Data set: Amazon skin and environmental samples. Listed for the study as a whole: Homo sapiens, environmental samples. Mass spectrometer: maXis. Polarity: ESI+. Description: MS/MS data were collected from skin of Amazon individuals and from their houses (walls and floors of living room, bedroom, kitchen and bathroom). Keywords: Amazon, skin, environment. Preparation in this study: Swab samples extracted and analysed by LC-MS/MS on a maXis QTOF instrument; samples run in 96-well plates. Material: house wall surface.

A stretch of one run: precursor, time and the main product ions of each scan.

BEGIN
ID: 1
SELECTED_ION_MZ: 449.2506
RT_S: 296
MZ, I(rel) %
101.0583, 22
101.0983, 18
111.0443, 17
133.0093, 16
133.0618, 17
134.0667, 27
149.1348, 17
181.1277, 16
183.1000, 17
199.0661, 16
199.1326, 19
219.0955, 27
224.0998, 18
241.1438, 23
249.1103, 17
261.1411, 29
262.1583, 18
263.1571, 18
265.1475, 23
317.1695, 19
334.2353, 19
346.2147, 18
351.2147, 21
429.2178, 21
432.2691, 33
433.2630, 18
447.2673, 70
449.2513, 100
END

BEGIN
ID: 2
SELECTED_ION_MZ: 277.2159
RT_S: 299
MZ, I(rel) %
86.0948, 35
121.0694, 33
121.1001, 100
122.1063, 33
123.1169, 40
125.0991, 37
133.0643, 44
139.1077, 36
149.0221, 36
164.1107, 36
167.1040, 38
167.1426, 34
177.1658, 35
191.1488, 42
197.0788, 43
202.0892, 35
206.1022, 48
209.1444, 35
218.1520, 40
219.1748, 39
223.1396, 38
234.1501, 35
241.2022, 38
242.1943, 40
255.1024, 41
255.1373, 37
259.1552, 40
260.1087, 45
END

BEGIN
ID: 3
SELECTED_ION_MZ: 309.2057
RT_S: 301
MZ, I(rel) %
93.0707, 35
127.0772, 24
135.0785, 44
138.0990, 24
143.0819, 26
149.0944, 28
153.0915, 27
155.1522, 24
159.1195, 36
166.0905, 25
177.0943, 28
177.1287, 24
189.1285, 23
197.0789, 24
204.0184, 25
205.1233, 58
206.1280, 41
209.1483, 33
227.0738, 24
269.1605, 31
273.1874, 30
275.2056, 38
279.2114, 33
290.1792, 48
291.1931, 55
293.1742, 31
293.2155, 44
309.2022, 100
END

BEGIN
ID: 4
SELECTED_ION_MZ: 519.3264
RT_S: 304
MZ, I(rel) %
119.0844, 6
125.0979, 10
137.0961, 5
151.0809, 5
161.0310, 5
169.1180, 5
181.0849, 6
193.1273, 6
238.1367, 5
245.1392, 5
249.8995, 6
275.1707, 7
310.6848, 5
317.2119, 5
363.2108, 6
409.2053, 5
419.2368, 8
435.2241, 5
462.2990, 6
499.2966, 7
501.1805, 5
501.3075, 8
502.3239, 5
503.3290, 5
509.2056, 8
516.2951, 5
517.3075, 24
519.3266, 100
END

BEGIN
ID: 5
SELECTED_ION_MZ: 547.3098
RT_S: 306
MZ, I(rel) %
91.0450, 43
121.0629, 54
125.0567, 39
152.0575, 38
171.1050, 69
187.1271, 40
189.1283, 51
213.1076, 66
227.1263, 100
232.1346, 49
243.1701, 43
251.1299, 62
277.1854, 48
309.1661, 40
321.2365, 48
359.2049, 41
361.2335, 44
369.2293, 62
371.2327, 48
385.1957, 49
409.2215, 47
433.2482, 45
511.2865, 46
512.2969, 47
527.2898, 57
529.2971, 52
544.3353, 63
545.3420, 92
END

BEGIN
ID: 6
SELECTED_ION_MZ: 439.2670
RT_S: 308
MZ, I(rel) %
93.0687, 54
97.1046, 31
107.0865, 32
108.0873, 31
125.0930, 73
147.1159, 51
160.1241, 30
197.1206, 28
207.1166, 33
227.1265, 34
228.1264, 30
252.1958, 30
257.1258, 29
258.2332, 31
263.0797, 32
290.1591, 29
301.0266, 28
304.1112, 30
304.1909, 29
321.1793, 29
357.1979, 32
364.0461, 33
381.2156, 28
389.2366, 31
405.3103, 33
421.2810, 36
423.2333, 36
439.2663, 100
END

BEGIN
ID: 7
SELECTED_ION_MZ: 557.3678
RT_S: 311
MZ, I(rel) %
93.0688, 24
97.0675, 25
111.0800, 25
123.0797, 40
124.0848, 32
125.0960, 59
143.1087, 49
155.1058, 24
167.1452, 27
171.1042, 70
191.1516, 23
227.1260, 61
245.1367, 65
267.1593, 33
277.2153, 32
351.2506, 24
370.2699, 43
403.2132, 26
439.2730, 25
445.2906, 25
503.3371, 24
521.3432, 99
522.3469, 32
523.3207, 24
537.3512, 29
539.3604, 100
540.3586, 42
555.3102, 70
END

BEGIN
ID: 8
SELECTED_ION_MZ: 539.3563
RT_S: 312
MZ, I(rel) %
125.0961, 40
126.1037, 44
143.1069, 33
151.1156, 53
155.1066, 54
167.1052, 32
171.0996, 62
181.1304, 42
184.0711, 56
212.2364, 85
213.2409, 48
226.1759, 31
227.1273, 100
245.1373, 32
277.2149, 36
278.2189, 32
351.2549, 57
397.2332, 39
477.3122, 34
506.3516, 29
507.3657, 32
519.3278, 47
520.3399, 28
521.3478, 70
522.3419, 46
536.3547, 52
537.3355, 70
539.3564, 47
END

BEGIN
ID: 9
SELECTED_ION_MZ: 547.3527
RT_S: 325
MZ, I(rel) %
109.0672, 6
125.0943, 9
127.0713, 6
184.0765, 8
193.1199, 10
217.1432, 13
219.1780, 7
227.1264, 13
245.1372, 11
253.1439, 7
277.2238, 7
279.1603, 7
303.1985, 7
304.1945, 7
325.2216, 6
331.1517, 7
335.2201, 7
371.2434, 12
387.2369, 18
468.7228, 6
483.3309, 7
511.3250, 7
527.3651, 7
529.3356, 8
531.8007, 6
545.2569, 11
545.3432, 38
547.3557, 100
END

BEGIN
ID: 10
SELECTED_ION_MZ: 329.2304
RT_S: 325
MZ, I(rel) %
109.1025, 6
121.1023, 15
123.0770, 6
137.0906, 6
155.1057, 8
157.1245, 6
171.1189, 7
181.1227, 6
187.0265, 6
197.1179, 7
201.1266, 9
203.1872, 6
205.0590, 6
214.1507, 7
225.1218, 7
235.1973, 6
250.1731, 8
251.1961, 6
254.1335, 6
275.2050, 10
277.2173, 7
296.1248, 8
296.2308, 8
301.1785, 6
311.1943, 6
327.1794, 10
327.2446, 7
329.2266, 100
END

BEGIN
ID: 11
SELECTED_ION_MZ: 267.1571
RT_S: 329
MZ, I(rel) %
101.0583, 6
107.0852, 9
108.0894, 6
121.1022, 9
124.0449, 6
125.0961, 9
129.0475, 6
133.1033, 6
135.0812, 6
145.1031, 6
159.1169, 6
160.0486, 6
169.0602, 10
172.1033, 6
186.1154, 7
187.1433, 6
206.1536, 6
219.1602, 8
222.1784, 8
227.0857, 6
231.1327, 6
236.0866, 7
245.0940, 18
249.1475, 7
250.1550, 6
251.2004, 8
254.0946, 9
267.1563, 100
END

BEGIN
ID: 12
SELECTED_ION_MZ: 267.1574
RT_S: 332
MZ, I(rel) %
97.0665, 17
98.9846, 12
99.0827, 17
107.0544, 14
115.0072, 22
119.0812, 14
123.0462, 12
124.9923, 11
151.0200, 12
165.1312, 11
167.1504, 14
175.0737, 14
178.0561, 13
185.0417, 13
186.1125, 12
196.0533, 14
209.1158, 12
212.1134, 18
213.1600, 12
224.0925, 12
239.1351, 11
245.1052, 15
249.1490, 14
249.1877, 13
254.1034, 15
256.1324, 13
256.1547, 13
267.1569, 100
END

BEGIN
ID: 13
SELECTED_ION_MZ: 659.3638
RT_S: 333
MZ, I(rel) %
95.0489, 11
125.0977, 21
163.1132, 11
171.1028, 30
181.1207, 27
209.1175, 24
227.1264, 100
228.1296, 11
251.1236, 11
259.1694, 14
275.1985, 10
345.2445, 12
347.1809, 14
349.1974, 11
397.2189, 27
398.2216, 12
415.2310, 59
436.2340, 11
453.2480, 49
471.2556, 21
472.2590, 13
605.3402, 14
623.3423, 28
624.3430, 29
625.3508, 13
639.3448, 13
641.3578, 19
657.3568, 12
END

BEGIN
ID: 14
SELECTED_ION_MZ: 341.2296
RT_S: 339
MZ, I(rel) %
99.0439, 9
105.0704, 8
109.1011, 16
111.0800, 14
135.1169, 9
153.0869, 14
155.1051, 9
156.0747, 9
157.0548, 10
160.1292, 9
165.0928, 9
167.1075, 11
171.0973, 9
189.1149, 15
195.1384, 9
201.0421, 9
209.1157, 11
222.1489, 9
247.1386, 9
261.1743, 8
282.2246, 17
301.1757, 14
317.1748, 12
321.2293, 9
325.1964, 12
325.2414, 11
325.2872, 9
341.2284, 100
END

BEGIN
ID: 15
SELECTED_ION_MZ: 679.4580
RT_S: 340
MZ, I(rel) %
99.0440, 12
101.0583, 10
129.0544, 9
137.0954, 9
139.1101, 9
153.0570, 9
159.1170, 12
163.1104, 9
184.0742, 21
225.1070, 12
229.1216, 9
249.1115, 15
276.1889, 9
281.1755, 13
321.2080, 9
333.2061, 9
365.1943, 25
365.2274, 27
371.1588, 9
377.1963, 9
407.3355, 9
467.2307, 10
514.7659, 9
534.4081, 9
663.4056, 10
670.8356, 10
677.3955, 28
679.4599, 100
END

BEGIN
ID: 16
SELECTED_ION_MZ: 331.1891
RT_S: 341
MZ, I(rel) %
95.0450, 10
96.0906, 11
99.0816, 15
105.0745, 10
109.1005, 10
135.0786, 12
141.0897, 16
149.0598, 13
155.1036, 15
161.0942, 10
161.1345, 11
163.0734, 14
173.1180, 20
176.0984, 10
181.0502, 13
182.0816, 11
185.1228, 10
209.1502, 10
231.1361, 10
247.0918, 10
256.2565, 10
277.2205, 23
286.6975, 11
288.0793, 10
295.2264, 13
312.1866, 11
329.2035, 15
331.1877, 100
END

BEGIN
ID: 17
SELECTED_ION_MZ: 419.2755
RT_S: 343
MZ, I(rel) %
95.0517, 3
97.0988, 3
109.1002, 3
111.0799, 4
156.0623, 3
167.1040, 3
191.0581, 3
201.0674, 3
206.8307, 4
213.1192, 3
217.1401, 3
229.1215, 4
235.1246, 3
238.1000, 3
249.2306, 3
264.1546, 3
318.2077, 4
327.2863, 3
347.2846, 3
381.2649, 3
391.1609, 3
398.2108, 3
401.2236, 3
401.2560, 5
402.7143, 3
417.2581, 6
417.3089, 3
419.2769, 100
END

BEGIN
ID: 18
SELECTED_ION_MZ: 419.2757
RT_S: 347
MZ, I(rel) %
83.0980, 4
133.0821, 4
137.0984, 3
167.0680, 4
167.1091, 3
171.1006, 3
177.1128, 2
184.0719, 2
202.1079, 3
224.9845, 2
228.0664, 3
239.1287, 3
245.0676, 5
250.1227, 3
251.1254, 4
253.1153, 3
263.2377, 3
289.1429, 4
355.1493, 3
359.2253, 3
379.1709, 3
391.1437, 3
399.2309, 3
399.8150, 3
400.3043, 3
417.2582, 20
417.3749, 3
419.2775, 100
END

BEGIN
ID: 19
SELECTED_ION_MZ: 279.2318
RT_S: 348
MZ, I(rel) %
95.0830, 24
97.0654, 21
107.0848, 38
119.0885, 37
120.0914, 21
121.0992, 24
127.0772, 38
131.0857, 35
135.1149, 46
141.0898, 40
147.1170, 60
149.1317, 36
151.1086, 43
151.1493, 24
152.1114, 24
153.0863, 26
155.1058, 22
159.1151, 30
161.1294, 25
183.1022, 21
193.1587, 31
203.1815, 41
204.1887, 24
243.1698, 34
243.2102, 35
244.2156, 38
245.2220, 23
279.2353, 100
END

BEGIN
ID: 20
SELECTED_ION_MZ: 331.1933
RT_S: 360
MZ, I(rel) %
91.0547, 53
101.0703, 74
106.0877, 62
109.0630, 53
109.0962, 51
137.0961, 54
149.1299, 52
161.1370, 54
201.1407, 61
216.1364, 62
227.0797, 55
227.1546, 66
238.2319, 78
243.1791, 54
259.2386, 53
274.1638, 100
279.2300, 55
284.2050, 55
286.0984, 62
290.2088, 55
295.1687, 56
307.1627, 53
313.1426, 64
313.1812, 94
313.2737, 52
315.1927, 86
323.2383, 53
329.2448, 61
END

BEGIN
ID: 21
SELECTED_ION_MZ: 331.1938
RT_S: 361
MZ, I(rel) %
95.0864, 41
97.0635, 25
137.1008, 26
140.9142, 27
143.0010, 27
151.0931, 23
151.1591, 23
155.1100, 25
158.0818, 23
173.1428, 23
175.1538, 23
181.0572, 25
191.1103, 22
205.0902, 27
229.1244, 24
239.2353, 41
271.1503, 27
273.1673, 23
275.2050, 26
277.2403, 22
283.0533, 22
313.1843, 41
313.2727, 39
314.1867, 25
315.1926, 28
324.6767, 24
329.2278, 53
331.1909, 100
END

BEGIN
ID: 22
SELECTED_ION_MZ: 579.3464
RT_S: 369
MZ, I(rel) %
97.0635, 8
109.0661, 8
116.0391, 9
119.0862, 8
135.0820, 13
141.0887, 8
143.1050, 12
145.1031, 13
151.1134, 13
163.1240, 9
173.1254, 9
186.1140, 12
219.1371, 9
221.1542, 8
275.1277, 15
276.2156, 9
298.2700, 10
309.1744, 9
335.2179, 9
393.2711, 9
399.2427, 8
462.3442, 8
479.3398, 8
508.2997, 9
576.3141, 9
577.3358, 26
577.3741, 14
579.3461, 100
END

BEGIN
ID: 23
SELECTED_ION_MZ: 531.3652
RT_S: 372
MZ, I(rel) %
102.0680, 8
109.1024, 15
111.0401, 8
119.0935, 10
135.1139, 11
139.0021, 8
162.9489, 8
165.0915, 11
183.1076, 12
183.1802, 7
190.1358, 8
242.1570, 7
245.1408, 19
251.1298, 8
264.1771, 11
291.1543, 7
291.1937, 7
315.1575, 7
333.2037, 10
333.2545, 8
343.2178, 7
345.2018, 7
358.2393, 7
413.2586, 7
415.3211, 7
457.2920, 10
529.3489, 46
531.3669, 100
END

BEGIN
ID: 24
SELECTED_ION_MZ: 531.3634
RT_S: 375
MZ, I(rel) %
95.0848, 11
99.0458, 20
117.0736, 11
124.0803, 12
125.0989, 11
133.0859, 11
170.1320, 13
176.0798, 11
179.1049, 11
201.1643, 17
215.1526, 11
221.1510, 12
304.1631, 11
306.2296, 11
317.1623, 11
318.1260, 12
329.1879, 11
346.2470, 20
363.2272, 20
383.2315, 12
396.7323, 15
404.2635, 11
413.2617, 18
474.2971, 11
528.3370, 12
529.2041, 13
529.3472, 39
531.3614, 100
END

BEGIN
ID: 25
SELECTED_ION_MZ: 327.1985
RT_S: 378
MZ, I(rel) %
91.0537, 66
95.0449, 61
95.0851, 85
103.0787, 55
105.0682, 50
107.0830, 97
113.0983, 95
133.1032, 53
141.0062, 64
149.0473, 51
162.1048, 56
167.1450, 53
171.0096, 77
185.0346, 71
187.1514, 54
205.0844, 53
209.1528, 100
223.1721, 53
223.2107, 58
232.1373, 52
243.2068, 53
255.1943, 61
285.2732, 83
290.2244, 56
293.2000, 54
308.2296, 56
311.2363, 67
325.2742, 58
END

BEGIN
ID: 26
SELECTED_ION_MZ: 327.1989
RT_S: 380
MZ, I(rel) %
83.0509, 33
85.0651, 23
91.0545, 74
92.0589, 24
95.0838, 46
104.0722, 24
109.1025, 22
119.0814, 22
139.1136, 25
149.0984, 28
159.0093, 38
167.0141, 26
177.0864, 29
185.0265, 34
189.1651, 22
218.0228, 24
223.2139, 24
225.2202, 23
244.1785, 22
261.1100, 26
271.2257, 34
275.1985, 26
285.2776, 39
305.1800, 25
307.2221, 26
311.2529, 23
325.1678, 26
327.1954, 100
END

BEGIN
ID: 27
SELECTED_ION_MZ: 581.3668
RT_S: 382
MZ, I(rel) %
93.0710, 9
107.0852, 11
165.1285, 9
221.1446, 12
225.1217, 8
227.1717, 10
254.2496, 8
272.9768, 8
277.2105, 9
311.2388, 10
320.2430, 8
333.2401, 8
335.2537, 8
365.1622, 9
383.1654, 12
401.2936, 8
406.7497, 8
418.3181, 10
473.2571, 8
485.3434, 8
519.5668, 8
527.3339, 11
563.3754, 12
564.3774, 8
578.4203, 8
579.3472, 25
579.3901, 19
581.3648, 100
END

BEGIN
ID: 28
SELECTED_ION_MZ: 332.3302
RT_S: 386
MZ, I(rel) %
91.0536, 62
92.0589, 23
98.9826, 24
107.0852, 22
115.0732, 19
127.0387, 20
137.0566, 21
145.1199, 20
147.1193, 21
161.1370, 27
167.0346, 22
188.1619, 24
195.1328, 23
207.0280, 24
211.0578, 21
218.1520, 23
240.2713, 28
241.2732, 19
255.2517, 29
277.1841, 19
291.2034, 23
295.2248, 19
313.1778, 21
314.2729, 27
315.1639, 22
324.7055, 27
329.1988, 20
332.3350, 100
END

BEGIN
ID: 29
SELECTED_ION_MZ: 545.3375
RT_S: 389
MZ, I(rel) %
163.1139, 21
171.1067, 25
172.0981, 20
189.1115, 20
213.1146, 29
227.1234, 27
233.0713, 22
233.1958, 19
275.1198, 35
306.0766, 24
307.2614, 36
317.2070, 22
357.2274, 26
371.2405, 32
383.2054, 20
388.1999, 19
401.2140, 31
403.2382, 28
405.2633, 26
479.2044, 22
497.2087, 79
498.2063, 29
511.3853, 31
515.2178, 27
527.3229, 26
543.3408, 22
543.3705, 29
545.3445, 100
END

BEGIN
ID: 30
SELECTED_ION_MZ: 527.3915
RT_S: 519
MZ, I(rel) %
87.0419, 6
89.0585, 5
99.1191, 4
123.1190, 3
124.0782, 4
133.0889, 10
144.0777, 6
145.0817, 4
166.0919, 4
168.1053, 4
177.1106, 6
210.1143, 4
227.1967, 3
243.1234, 4
273.1938, 4
285.2720, 4
311.2997, 4
380.7994, 4
381.2922, 4
384.2388, 4
395.2273, 9
395.7368, 4
419.2863, 4
518.8856, 6
521.3654, 17
521.8607, 10
525.3749, 25
527.3919, 100
END

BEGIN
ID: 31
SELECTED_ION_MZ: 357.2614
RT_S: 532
MZ, I(rel) %
115.0711, 4
125.0989, 6
125.1323, 3
173.0174, 2
177.1658, 3
193.1026, 3
197.1933, 2
200.9942, 3
201.1351, 4
214.1071, 3
217.2164, 3
232.0922, 4
233.0320, 3
255.2105, 4
261.0362, 2
269.1018, 2
272.0941, 4
274.7173, 2
295.1882, 2
311.2249, 2
338.3404, 3
339.2076, 2
339.3248, 2
354.1686, 2
355.1495, 4
355.2829, 29
355.3481, 1
357.2603, 100
END

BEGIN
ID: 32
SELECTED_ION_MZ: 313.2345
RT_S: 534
MZ, I(rel) %
85.1017, 6
113.1323, 6
127.0746, 5
127.1114, 7
129.1041, 4
159.0970, 5
169.1946, 6
174.1175, 4
177.0945, 6
183.1617, 5
225.1070, 5
245.1644, 5
257.1962, 5
266.1522, 4
268.2971, 5
272.2057, 5
277.1711, 5
279.1207, 5
283.1473, 5
286.1895, 4
292.1767, 5
293.2141, 4
295.1474, 4
295.1918, 5
297.2036, 4
302.1905, 7
311.2273, 5
313.2356, 100
END

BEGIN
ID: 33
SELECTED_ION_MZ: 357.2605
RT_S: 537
MZ, I(rel) %
97.1047, 4
107.0727, 4
112.0859, 4
121.0979, 7
123.1145, 3
144.9093, 1
163.1419, 3
181.0850, 3
191.1406, 3
198.1856, 3
201.0280, 3
209.1904, 3
226.1341, 2
254.1413, 2
257.0813, 1
279.2633, 3
292.0813, 2
299.2530, 3
305.8820, 1
313.1146, 3
339.3504, 2
355.2832, 27
357.2612, 100
END

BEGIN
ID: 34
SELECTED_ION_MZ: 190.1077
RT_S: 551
MZ, I(rel) %
87.0427, 30
96.0712, 17
107.0606, 15
121.9684, 11
122.0603, 15
130.0875, 30
130.1475, 5
130.9607, 13
132.0527, 13
137.0683, 6
146.9892, 1
148.0891, 12
149.0827, 10
159.0869, 14
172.0946, 15
173.0724, 14
173.9811, 9
174.1168, 20
190.1094, 100
END

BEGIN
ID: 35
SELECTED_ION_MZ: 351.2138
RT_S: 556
MZ, I(rel) %
89.0603, 6
98.9819, 12
111.1134, 6
122.0689, 5
133.0836, 5
167.1090, 4
182.1511, 5
195.1218, 5
196.1281, 7
198.1210, 4
208.9861, 6
217.0843, 5
221.9383, 5
230.1426, 5
251.0352, 8
279.1601, 4
283.1301, 5
309.1273, 5
331.1881, 5
332.8590, 5
333.2988, 12
334.2082, 6
334.3030, 12
335.2208, 6
335.2836, 10
336.2818, 15
349.1997, 37
351.2120, 100
END

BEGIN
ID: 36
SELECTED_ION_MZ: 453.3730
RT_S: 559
MZ, I(rel) %
97.1028, 19
109.0999, 26
120.9668, 25
133.1012, 22
137.1292, 38
151.1544, 19
159.1196, 25
172.0983, 21
173.1379, 36
175.1475, 39
185.1040, 25
187.1545, 29
189.1615, 29
197.0791, 19
201.1673, 37
202.2138, 21
215.1784, 20
221.0748, 22
241.1963, 21
251.2027, 19
269.2325, 20
273.1842, 22
275.2021, 31
306.1884, 19
393.3535, 34
413.2719, 20
422.3588, 20
453.3676, 100
END

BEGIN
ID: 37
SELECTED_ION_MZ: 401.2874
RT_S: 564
MZ, I(rel) %
88.0931, 5
122.0625, 5
165.1670, 3
173.1353, 4
201.1635, 5
215.0276, 3
253.1284, 4
271.2490, 5
273.1447, 3
299.1697, 5
305.2117, 5
311.2918, 3
327.2076, 3
353.8062, 4
367.2437, 3
372.7694, 3
396.1392, 5
398.7034, 3
399.2180, 6
399.2515, 4
399.3092, 100
399.3666, 6
401.2885, 54
END

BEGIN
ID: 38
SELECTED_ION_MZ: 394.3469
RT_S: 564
MZ, I(rel) %
98.9886, 5
116.9899, 5
118.0696, 4
133.0851, 7
133.1037, 4
145.1009, 5
153.1603, 4
172.1426, 6
175.1487, 5
181.0877, 4
187.1408, 4
195.1273, 4
201.0027, 4
214.0694, 4
247.2575, 5
251.1584, 5
293.1153, 4
308.2406, 4
311.2776, 4
322.2585, 7
326.1259, 4
345.9672, 5
366.1433, 5
367.2031, 4
377.3262, 8
378.3268, 7
379.3036, 11
394.3448, 100
END

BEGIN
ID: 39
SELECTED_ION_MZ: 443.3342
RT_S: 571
MZ, I(rel) %
158.9615, 5
164.0777, 7
185.0551, 5
187.1488, 7
199.0737, 4
201.1605, 6
239.0212, 6
263.1346, 5
263.1958, 6
271.2486, 5
296.1008, 7
297.0766, 5
299.1567, 5
307.1559, 6
314.1813, 5
322.1492, 6
371.2122, 7
381.1640, 6
399.2459, 8
403.3169, 8
407.2230, 4
423.3505, 8
424.3778, 5
441.1805, 5
441.2409, 8
441.3116, 13
441.4185, 6
443.3341, 100
END

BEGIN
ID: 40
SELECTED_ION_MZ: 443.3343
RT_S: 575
MZ, I(rel) %
90.9749, 7
121.1024, 9
124.0894, 9
133.0829, 8
148.9846, 6
176.1091, 6
203.0373, 7
207.0969, 7
255.0965, 8
257.1231, 6
257.2283, 7
267.2464, 6
285.1111, 7
301.2065, 7
307.1598, 7
330.1523, 6
334.1667, 6
339.3105, 6
342.1325, 7
359.0419, 6
399.2515, 7
407.2838, 7
408.3517, 6
441.1895, 8
441.2267, 9
441.3098, 9
441.3774, 7
443.3369, 100
END

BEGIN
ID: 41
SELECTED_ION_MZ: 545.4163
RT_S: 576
MZ, I(rel) %
80.9466, 7
107.0834, 5
157.1174, 7
161.0187, 6
186.1307, 10
196.0980, 6
221.0779, 7
233.1167, 38
234.1126, 13
235.1278, 7
239.0985, 6
245.7378, 6
259.1291, 7
263.1641, 8
265.1059, 7
267.1653, 6
289.1673, 6
291.1992, 8
292.2008, 6
314.1784, 10
317.1666, 6
322.2105, 6
365.2390, 8
409.2362, 7
457.3618, 6
464.3138, 7
487.3726, 7
545.4203, 100
END

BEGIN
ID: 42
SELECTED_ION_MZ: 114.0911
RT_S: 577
MZ, I(rel) %
113.0753, 11
113.1133, 11
114.0625, 8
114.0919, 100
END

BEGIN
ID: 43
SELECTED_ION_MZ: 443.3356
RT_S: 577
MZ, I(rel) %
111.0424, 9
129.0567, 5
142.9822, 6
153.0915, 9
161.0943, 6
179.1348, 6
190.0320, 7
199.1609, 5
202.1074, 6
254.1098, 5
255.0519, 7
255.0995, 6
259.1416, 7
259.2057, 7
269.0792, 8
284.1552, 6
299.1605, 9
306.8984, 6
308.8903, 5
317.0779, 7
332.2397, 7
381.2111, 7
405.2841, 6
407.4241, 7
409.2640, 6
441.3054, 7
441.3370, 6
443.3332, 100
END

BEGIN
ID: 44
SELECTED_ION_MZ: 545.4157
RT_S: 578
MZ, I(rel) %
95.0839, 15
117.0975, 11
140.1156, 10
144.1160, 11
147.9598, 13
178.1252, 12
186.1333, 9
189.0740, 11
231.0970, 10
233.1147, 88
235.1316, 26
236.1319, 11
255.1091, 14
261.1474, 21
263.1994, 12
289.1704, 10
311.9270, 11
386.2073, 12
391.2204, 10
447.2996, 11
484.8755, 11
541.3674, 12
542.4238, 13
543.3892, 23
543.4254, 11
543.4338, 11
543.8638, 11
545.4172, 100
END

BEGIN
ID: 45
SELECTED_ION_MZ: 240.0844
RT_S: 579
MZ, I(rel) %
110.1016, 23
131.0972, 21
146.0988, 26
158.0755, 16
172.0997, 100
177.1103, 13
180.0592, 17
186.2199, 20
200.1158, 21
223.1100, 12
238.0633, 19
238.1492, 16
240.0834, 76
END

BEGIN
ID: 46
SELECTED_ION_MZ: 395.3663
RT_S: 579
MZ, I(rel) %
81.0700, 18
85.0631, 19
87.0475, 28
107.0667, 24
125.1323, 19
133.0999, 17
141.1646, 19
145.0990, 42
151.0786, 19
156.9851, 20
159.1183, 40
161.1270, 19
173.1377, 24
179.1826, 19
185.1363, 19
188.0393, 23
191.0728, 20
195.1224, 17
201.1662, 18
226.9451, 19
247.2387, 20
349.1991, 21
365.2004, 22
372.1054, 19
377.3225, 33
378.3260, 29
379.2997, 25
395.3644, 100
END

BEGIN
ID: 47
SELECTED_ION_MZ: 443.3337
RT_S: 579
MZ, I(rel) %
114.9709, 10
129.0521, 8
135.0763, 7
136.0762, 8
183.1508, 8
186.1196, 7
198.1129, 7
202.1430, 11
212.0873, 8
215.0740, 10
219.1457, 8
270.0781, 6
289.0339, 8
299.1946, 6
339.1967, 8
356.1994, 8
371.2392, 7
374.2599, 7
377.0071, 8
384.1548, 6
399.2550, 7
400.2686, 6
409.2878, 7
435.5159, 6
437.1895, 7
441.3039, 11
441.3582, 16
443.3335, 100
END

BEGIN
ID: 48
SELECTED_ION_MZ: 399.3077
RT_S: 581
MZ, I(rel) %
90.9787, 4
148.9845, 2
171.0826, 3
171.1112, 3
172.0968, 6
199.0730, 5
200.0749, 3
205.0961, 3
208.0707, 3
211.1388, 4
221.1397, 2
222.1549, 3
230.2183, 2
231.0636, 3
239.1412, 3
255.1026, 5
256.1038, 3
293.1800, 3
334.2210, 3
348.1375, 3
348.1746, 3
351.1895, 3
353.3163, 3
365.1929, 3
383.2631, 3
397.2944, 7
397.3208, 4
399.3087, 100
END

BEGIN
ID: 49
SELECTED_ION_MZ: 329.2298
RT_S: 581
MZ, I(rel) %
131.1041, 9
147.1122, 7
155.1077, 12
163.0658, 8
167.1427, 8
185.0553, 8
187.1299, 13
200.0849, 7
202.1035, 12
203.1675, 9
231.1453, 8
244.0140, 9
244.1351, 9
253.1757, 10
257.1739, 7
259.1607, 9
261.1424, 8
265.1444, 7
282.9031, 9
286.1929, 7
293.2124, 7
297.2173, 8
309.2047, 8
314.2097, 8
326.2228, 10
327.1933, 9
327.2447, 7
329.2294, 100
END

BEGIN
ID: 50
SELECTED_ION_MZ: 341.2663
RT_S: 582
MZ, I(rel) %
149.0985, 10
158.9917, 10
164.1160, 8
177.1182, 14
184.8903, 14
189.1232, 9
198.1353, 8
203.0605, 12
205.0762, 15
207.0625, 15
257.1484, 9
271.1768, 6
272.1860, 11
277.1313, 9
284.2120, 13
287.2634, 7
301.1373, 12
301.2166, 7
314.1674, 9
324.1758, 11
339.2115, 6
339.2627, 16
341.2668, 100
END

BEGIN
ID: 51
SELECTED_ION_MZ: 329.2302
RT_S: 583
MZ, I(rel) %
83.0492, 15
90.9749, 17
98.0986, 17
125.0968, 13
177.0733, 11
191.0638, 14
191.9029, 15
193.1276, 12
193.8494, 10
195.0719, 18
209.1159, 12
223.1398, 16
233.1809, 17
243.1391, 12
246.1803, 14
263.1574, 10
268.2939, 17
272.1337, 12
281.0504, 20
286.1762, 16
291.2295, 16
293.2312, 15
295.1903, 14
311.2287, 12
313.2028, 13
327.1954, 15
327.2439, 11
329.2299, 100
END
